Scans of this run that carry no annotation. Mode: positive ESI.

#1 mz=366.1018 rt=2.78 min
359.043 50
344.083 71
343.087 999
335.085 65
334.082 590
325.076 522
304.090 90
303.087 447
301.070 55
261.055 66
237.029 105
219.018 109
179.031 53
177.055 183
161.011 56
153.018 275
129.056 60

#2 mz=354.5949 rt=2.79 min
353.050 123
345.080 88
344.090 92
343.086 966
334.295 81
334.082 594
326.077 114
325.076 999
304.089 158
303.087 911
282.061 86
259.047 233
253.057 81
252.045 95
250.042 106
221.031 92
218.997 97
153.017 414

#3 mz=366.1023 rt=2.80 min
359.044 82
344.085 79
343.086 999
335.086 57
334.081 736
325.076 702
304.088 74
303.086 509
237.027 135
219.017 112
207.066 133
201.006 46
177.053 225
175.040 78
153.018 289
137.060 40
129.054 45
85.028 65

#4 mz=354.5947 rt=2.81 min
344.101 108
343.086 999
335.079 78
334.079 444
326.087 77
325.077 469
308.957 95
304.090 99
303.088 377
259.056 84
217.988 77
201.053 106
179.035 90
177.056 276
170.972 131
153.020 258
145.049 77
85.027 95

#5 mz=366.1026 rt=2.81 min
359.046 59
344.089 73
343.087 999
334.082 664
326.079 55
325.075 481
304.089 135
303.086 485
261.052 81
237.029 114
219.017 85
207.064 261
203.025 65
177.055 286
177.006 57
175.041 72
153.018 331
85.028 63

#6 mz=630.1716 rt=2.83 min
630.170 305
611.199 157
483.107 146
476.121 110
475.107 103
465.137 216
431.138 115
395.067 199
393.048 106
377.057 279
331.100 196
304.083 128
303.086 999
301.071 598
219.018 90
177.054 294
153.020 154
147.064 100

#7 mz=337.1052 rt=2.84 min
337.106 999
312.917 103
309.137 58
303.062 87
294.919 136
294.859 54
291.084 51
282.108 62
277.905 76
277.099 49
276.013 51
226.050 49
222.975 72
189.053 54
178.062 82
162.069 68
99.982 95
95.083 51

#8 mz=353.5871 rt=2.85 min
334.083 202
333.074 535
302.023 172
301.071 999
301.013 156
273.929 212
263.004 242
257.045 207
255.041 232
237.033 242
228.024 166
205.099 202
196.008 187
189.009 192
177.046 192
171.000 177
143.000 156
77.042 151

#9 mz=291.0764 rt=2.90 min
284.937 92
266.192 101
265.086 344
257.068 101
251.068 248
240.037 309
237.099 159
227.016 167
222.028 999
204.019 182
189.076 87
187.050 87
186.006 115
162.073 95
158.012 150
140.002 196
137.055 92
137.028 107

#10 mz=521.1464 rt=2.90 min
507.502 230
498.496 140
355.119 378
337.104 495
325.110 295
319.100 138
307.096 130
305.082 619
294.091 201
292.070 144
290.056 165
277.085 347
207.065 999
201.056 485
189.072 121
175.038 318
170.041 506
137.059 631

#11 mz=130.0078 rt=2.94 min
130.008 999
127.012 540
120.027 526
109.033 432
106.992 324
97.005 959
88.984 378
78.995 405

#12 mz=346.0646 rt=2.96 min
346.060 999
333.069 591
332.051 778
326.163 162
324.287 187
324.074 453
297.013 162
290.325 177
289.033 241
283.040 251
279.032 236
261.025 236
217.051 157
193.002 157
168.002 231
159.000 157
152.984 315
143.005 162

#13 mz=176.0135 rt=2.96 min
176.015 407
161.077 247
161.038 159
158.006 530
156.962 230
151.991 256
147.043 292
145.028 999
141.091 230
134.038 265
125.007 283
120.953 168
117.027 539
111.039 106
106.991 354
84.962 168

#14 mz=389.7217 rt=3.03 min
389.726 999
369.066 126
368.016 126
354.206 111
353.893 133
349.140 198
346.072 108
340.938 104
340.212 367
339.697 104
339.156 115
337.093 104
312.897 115
305.935 111
207.071 111
186.119 137
159.097 190
86.099 201

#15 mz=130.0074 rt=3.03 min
130.008 999
128.014 414
127.011 442
125.000 285
116.925 342
113.958 342
97.008 771
88.975 357
87.078 428
78.996 285

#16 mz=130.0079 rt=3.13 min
130.006 999
121.022 184
116.983 198
116.008 478
111.965 140
102.014 184
97.008 125
78.998 529

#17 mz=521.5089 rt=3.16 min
516.514 120
510.507 131
507.499 999
499.515 120
498.497 185
442.815 150
438.839 116
424.507 120
418.133 154
392.762 127
361.100 127
310.070 135
303.053 147
294.080 174
248.060 123
207.065 729
177.051 127
175.038 139

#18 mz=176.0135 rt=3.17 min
160.052 162
158.000 373
156.959 127
152.994 127
149.062 127
145.031 999
134.039 148
116.982 211
103.051 190

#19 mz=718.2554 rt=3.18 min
389.150 62
388.146 86
387.144 478
355.116 52
325.100 54
312.099 76
301.112 53
263.096 84
248.751 53
223.044 97
210.080 74
209.080 999
203.069 67
191.069 438
177.051 121
163.070 51
151.038 183
149.058 73

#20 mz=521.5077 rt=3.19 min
510.912 106
509.999 132
507.997 222
507.496 281
498.496 423
456.329 126
433.939 98
404.498 98
402.945 98
359.113 98
207.067 999
179.066 142
177.053 178
175.040 656
147.045 106
127.038 103
119.047 121
91.058 106

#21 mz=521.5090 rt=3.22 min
507.996 178
507.508 405
498.698 99
498.495 242
489.118 81
479.196 86
467.326 84
454.922 74
432.990 76
393.121 99
286.146 79
273.048 89
208.068 168
207.066 999
177.054 109
175.039 266
147.041 118
111.880 74

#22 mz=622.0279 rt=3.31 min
622.033 999
604.181 60
602.155 61
572.855 65
505.814 84
487.154 65
469.145 71
454.818 61
454.136 67
365.139 93
318.949 60
317.065 132
297.216 58
289.130 60
215.112 71
191.068 58
183.050 67
177.054 65

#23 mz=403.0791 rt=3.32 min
403.080 281
397.122 148
394.020 144
381.057 112
376.017 148
372.084 202
363.060 216
352.067 170
321.882 119
318.067 123
317.064 999
302.043 274
283.054 112
243.136 112
243.027 141
237.022 137
201.054 159
91.055 115

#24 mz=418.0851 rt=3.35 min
405.067 168
396.103 500
389.344 183
388.081 218
387.086 554
387.026 242
376.078 425
367.065 786
366.965 188
348.083 732
347.074 999
337.070 163
332.057 727
304.015 183
301.036 168
261.029 356
177.054 208
117.981 173

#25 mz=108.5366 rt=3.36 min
98.513 999
96.514 63
96.010 152
89.449 94
87.000 124

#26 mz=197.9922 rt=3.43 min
194.983 137
192.987 361
185.047 182
176.980 114
175.984 80
175.957 198
174.973 999
171.965 114
163.890 129
158.976 110
156.965 190
140.974 80
138.964 68
137.990 91
129.067 95
119.028 87
105.032 80
102.970 103

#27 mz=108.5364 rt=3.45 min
98.512 999
97.514 265
95.034 82
87.004 185

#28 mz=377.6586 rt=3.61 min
377.658 999
368.654 285
362.652 47
355.154 59
354.161 34
348.126 26
347.657 37
345.665 31
344.772 42
333.651 27
321.040 26
309.063 24
305.139 28
303.086 37
286.082 32
259.161 25
253.087 28
226.060 26

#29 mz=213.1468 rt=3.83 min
213.146 999
211.236 32
198.101 32
197.100 38
188.980 32
173.969 42
170.960 38
170.041 41
149.135 29
143.999 126
142.985 34
139.005 45
125.988 129
124.980 52
105.035 43
96.995 35
88.952 50
83.018 39

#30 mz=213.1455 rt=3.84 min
213.143 999
200.027 105
195.964 118
191.941 114
184.973 92
182.933 140
174.071 83
172.968 175
171.179 127
162.009 359
152.032 105
143.989 153
142.978 267
133.979 228
127.014 114
125.986 140
115.003 96
84.960 193

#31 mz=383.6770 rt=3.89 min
383.676 999
382.109 11
375.672 19
375.167 53
374.673 90
369.680 43
368.669 37
361.161 9
360.673 30
355.175 11
354.674 18
326.164 10
320.150 13
313.132 20
306.147 14
305.094 10
249.058 13
227.071 11

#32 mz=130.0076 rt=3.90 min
130.006 999
127.015 493
125.004 346
120.026 280
116.006 346
113.963 226
107.054 200
106.864 266
104.029 226
102.012 360
99.007 266
88.951 533

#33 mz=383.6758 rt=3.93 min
383.678 999
375.666 17
375.173 81
374.674 134
369.682 32
368.672 95
360.669 19
353.966 19
298.128 17
254.124 17
244.103 33
239.112 17
230.932 17
229.072 18
228.087 17
223.095 19
215.095 17
135.049 17

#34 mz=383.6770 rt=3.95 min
383.677 999
376.686 44
365.069 49
349.853 55
348.900 39
345.894 52
335.880 45
331.155 48
327.150 47
321.365 45
313.216 57
313.142 67
265.092 41
263.051 49
254.119 43
248.070 40
226.109 40
206.053 39

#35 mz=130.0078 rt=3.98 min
130.010 999
126.990 549
120.020 529
116.928 451
90.948 372
88.950 842
88.020 529
86.094 431
84.956 627
84.081 353

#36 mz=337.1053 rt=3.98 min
337.105 999
330.944 63
326.917 61
310.961 55
310.903 86
308.905 101
296.084 91
294.915 58
293.884 66
290.895 78
276.909 61
266.047 66
226.911 78
215.898 53
201.125 71
201.058 66
198.951 61
177.040 55

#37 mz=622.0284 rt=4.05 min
622.031 999
542.096 57
541.024 87
540.002 156
486.133 70
479.956 68
457.010 93
456.861 72
455.988 68
339.215 85
311.959 63
254.930 68
245.922 72
227.928 65
223.021 68
177.062 103
147.031 59
115.050 55

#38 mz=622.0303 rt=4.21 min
622.028 999
593.210 44
589.025 52
571.097 45
540.000 58
533.740 63
492.249 44
477.994 53
441.304 66
393.966 115
353.955 71
259.095 66
245.934 56
243.941 45
225.926 48
165.019 50
149.011 58
109.031 71

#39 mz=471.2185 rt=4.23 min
471.221 999
469.234 35
428.100 46
424.918 43
410.899 47
397.703 41
395.384 35
384.933 43
384.093 33
382.056 33
367.842 39
346.398 33
333.885 34
267.120 99
245.139 35
227.090 222
188.102 49
129.103 41

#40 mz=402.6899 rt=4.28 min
402.692 999
390.684 53
389.190 92
388.767 62
368.827 72
367.976 62
367.161 55
360.679 127
354.947 58
353.175 78
305.220 62
302.911 53
272.867 70
247.103 58
223.048 58
168.072 51
131.082 72
130.068 99

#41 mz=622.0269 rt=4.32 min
622.030 999
602.007 58
570.785 60
550.017 58
540.003 76
534.091 60
520.601 64
454.811 62
440.845 62
400.993 66
394.299 68
371.132 56
339.091 58
269.932 103
267.947 56
244.922 72
207.073 83
105.030 56

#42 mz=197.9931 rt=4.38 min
197.996 214
192.982 238
188.038 107
185.040 131
176.981 325
176.023 103
175.972 143
174.979 999
174.941 127
171.958 91
158.009 246
157.971 83
156.961 238
135.074 99
128.014 103
115.952 91
105.032 111
84.959 95

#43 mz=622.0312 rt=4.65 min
622.027 999
619.214 77
601.815 70
539.991 97
534.789 68
506.833 62
477.983 68
428.843 88
369.128 59
367.126 73
314.808 57
309.938 62
290.920 57
285.949 90
268.997 55
228.908 84
170.970 59
76.981 62

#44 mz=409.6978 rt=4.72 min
409.699 999
396.202 13
395.700 19
388.900 13
388.188 14
375.199 15
374.178 16
370.888 13
362.853 15
360.684 20
354.198 14
350.149 12
345.169 14
329.674 13
324.662 18
284.096 15
131.068 16
130.063 93

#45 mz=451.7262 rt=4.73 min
451.729 999
441.693 42
437.727 109
429.142 66
416.330 45
412.855 44
403.206 47
388.888 48
364.855 48
353.179 45
343.053 56
339.032 52
315.664 43
309.135 43
259.097 71
248.019 42
236.918 44
235.097 42

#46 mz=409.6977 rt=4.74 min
409.697 999
407.337 30
404.968 16
395.703 37
391.698 19
388.896 36
388.834 16
374.179 41
371.192 20
370.882 31
362.161 19
361.180 16
349.158 17
345.150 27
345.102 17
174.045 16
131.064 29
130.064 112

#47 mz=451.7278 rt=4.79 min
451.725 999
449.160 76
438.220 111
437.732 137
416.214 72
409.074 58
406.716 153
391.896 60
388.887 70
386.426 125
380.880 67
379.129 53
378.827 72
372.156 67
370.883 88
352.681 74
345.167 60
260.095 63

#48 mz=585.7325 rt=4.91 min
585.734 999
576.738 66
549.743 72
533.221 66
517.793 72
514.217 75
493.203 77
484.873 60
478.196 75
459.204 66
451.160 64
444.864 70
436.155 92
431.335 72
401.670 74
363.107 64
159.088 156
130.066 104

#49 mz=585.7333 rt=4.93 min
585.738 999
577.264 139
563.220 100
529.685 90
528.796 93
520.220 106
500.158 126
494.845 90
448.314 119
443.703 93
429.135 90
418.057 90
392.846 129
368.875 93
339.085 87
243.110 97
163.023 113
130.064 168

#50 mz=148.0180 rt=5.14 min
148.018 999
145.004 54
141.068 99
132.003 134
131.910 153
130.007 183
122.023 79
120.014 89
97.006 89

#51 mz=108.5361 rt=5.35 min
98.512 999
97.535 90
97.515 132
96.010 241
87.003 341

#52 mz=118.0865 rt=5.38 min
118.126 155
118.086 999

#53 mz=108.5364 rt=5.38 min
107.019 471
105.017 377
97.011 659
96.008 622
87.005 999
78.000 942

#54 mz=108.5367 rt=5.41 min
106.542 116
98.736 42
98.707 45
98.511 999
96.008 283
90.946 58
87.005 408

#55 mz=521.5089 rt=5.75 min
507.765 123
507.499 999
501.466 114
498.979 123
498.493 682
479.934 119
475.793 172
456.821 119
451.497 273
444.814 119
434.952 233
417.947 128
389.861 132
385.335 114
342.907 189
322.898 110
224.910 158
188.951 185

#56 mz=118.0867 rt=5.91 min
118.087 999
96.995 64

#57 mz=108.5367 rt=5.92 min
100.022 197
96.008 999
87.004 268

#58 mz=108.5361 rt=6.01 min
102.828 55
100.285 100
98.512 999
98.490 65
98.254 86
98.201 69
97.513 100

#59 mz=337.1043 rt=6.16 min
337.102 999
330.895 90
318.878 55
313.009 58
312.934 127
312.375 51
309.908 106
308.905 64
307.100 48
292.096 53
290.900 51
276.927 87
274.890 48
266.902 83
252.903 71
142.017 53
131.003 53
120.066 67

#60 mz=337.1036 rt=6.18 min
337.104 999
330.381 67
329.934 63
326.915 52
321.069 54
315.878 58
312.924 73
309.817 56
308.896 69
305.111 41
295.907 50
282.076 41
266.079 80
246.888 41
226.891 41
205.023 43
162.069 54
141.983 47

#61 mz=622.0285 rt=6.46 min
622.026 999
598.911 87
585.072 85
557.214 77
543.922 82
540.009 100
512.951 66
507.306 100
455.335 69
442.221 77
441.680 69
424.870 69
420.820 108
395.838 69
347.871 66
287.188 69
234.185 69
227.960 74

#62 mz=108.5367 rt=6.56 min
96.005 509
95.031 529
95.011 803
87.006 999

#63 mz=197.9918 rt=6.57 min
196.125 61
195.037 83
192.980 70
192.961 70
185.045 115
179.987 70
179.104 74
176.982 131
176.968 141
175.972 115
174.975 999
157.959 102
138.949 74
115.956 64

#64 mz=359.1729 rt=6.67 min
359.174 999
357.279 63
353.168 59
333.890 61
321.894 85
319.192 65
306.911 67
302.888 63
279.889 79
278.867 83
275.080 57
267.851 61
209.028 61
196.990 61
177.004 69
156.037 118
149.013 67
120.025 71

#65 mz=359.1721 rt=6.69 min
359.169 999
330.382 75
329.917 89
329.113 110
321.363 86
311.071 169
280.044 91
278.139 99
263.925 78
237.024 97
219.054 99
205.163 91
191.945 91
157.032 72
156.032 166
147.039 113
146.983 89
127.031 89

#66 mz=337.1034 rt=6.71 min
337.103 999
331.943 36
322.102 44
317.929 29
312.933 59
310.864 31
308.913 73
290.902 105
267.940 50
261.916 54
260.857 54
249.186 46
242.941 27
219.063 216
198.011 38
185.146 71
178.881 36
162.036 46

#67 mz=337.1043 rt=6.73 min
337.104 999
335.207 51
331.230 42
316.922 56
315.113 79
313.915 79
312.929 107
294.909 34
290.880 48
289.916 85
281.833 56
272.876 45
252.925 104
237.067 82
219.064 152
195.019 71
179.128 107
166.023 48

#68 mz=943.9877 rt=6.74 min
943.996 999
894.476 136
893.798 121
863.953 121
832.637 131
827.280 112
777.576 126
770.051 145
749.675 204
732.151 112
726.639 150
667.684 126
655.694 107
642.371 112
610.382 112
454.074 136
290.874 116
223.027 155

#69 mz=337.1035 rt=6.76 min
337.104 999
335.153 60
335.126 115
331.221 110
313.914 94
312.930 87
312.031 71
310.872 58
304.895 126
300.332 60
295.098 55
294.916 144
289.889 81
280.052 79
267.978 60
251.902 60
225.950 92
101.071 66

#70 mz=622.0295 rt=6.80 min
622.024 999
613.647 100
595.030 93
555.282 114
526.959 127
524.289 100
506.311 100
503.735 96
500.784 100
498.814 90
463.161 172
415.049 90
403.913 93
380.339 90
349.960 165
185.949 110
182.955 114
92.030 86

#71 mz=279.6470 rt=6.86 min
261.219 403
255.920 442
252.910 500
240.101 442
234.951 500
231.935 653
222.927 442
220.976 384
216.977 384
203.035 557
184.074 749
175.017 577
172.949 999
104.110 557
93.070 577
86.096 423
81.071 577
79.054 480

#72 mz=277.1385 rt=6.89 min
277.138 999
261.938 94
254.095 43
247.994 48
240.948 65
234.951 194
231.092 46
227.930 43
227.026 50
213.923 55
198.081 91
196.119 51
165.059 50
156.037 309
147.029 51
135.029 45
131.001 53
119.015 45

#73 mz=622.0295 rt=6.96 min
622.025 999
591.869 87
584.289 100
557.995 94
551.521 100
540.008 113
520.797 84
491.789 73
479.798 84
478.000 84
414.827 107
412.703 73
404.844 87
396.009 73
389.763 76
324.119 113
287.950 97
248.980 68

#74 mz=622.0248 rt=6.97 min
622.028 999
619.772 115
551.791 95
542.334 91
541.013 91
539.990 132
488.809 108
477.991 128
438.367 118
406.866 118
393.967 118
354.983 108
317.135 98
300.998 101
287.007 105
267.942 189
245.933 101
204.034 138

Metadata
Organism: Citrus sinensis
MS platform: maXis 4G
Preparation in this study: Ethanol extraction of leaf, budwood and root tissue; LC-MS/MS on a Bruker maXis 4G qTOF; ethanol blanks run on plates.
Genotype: rootstock Swingle
Material: Budwood
Strain: Hamlin scion
Health: Survivor
Disease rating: 1
Setting: orchard grove
Extract: ethanol
Study: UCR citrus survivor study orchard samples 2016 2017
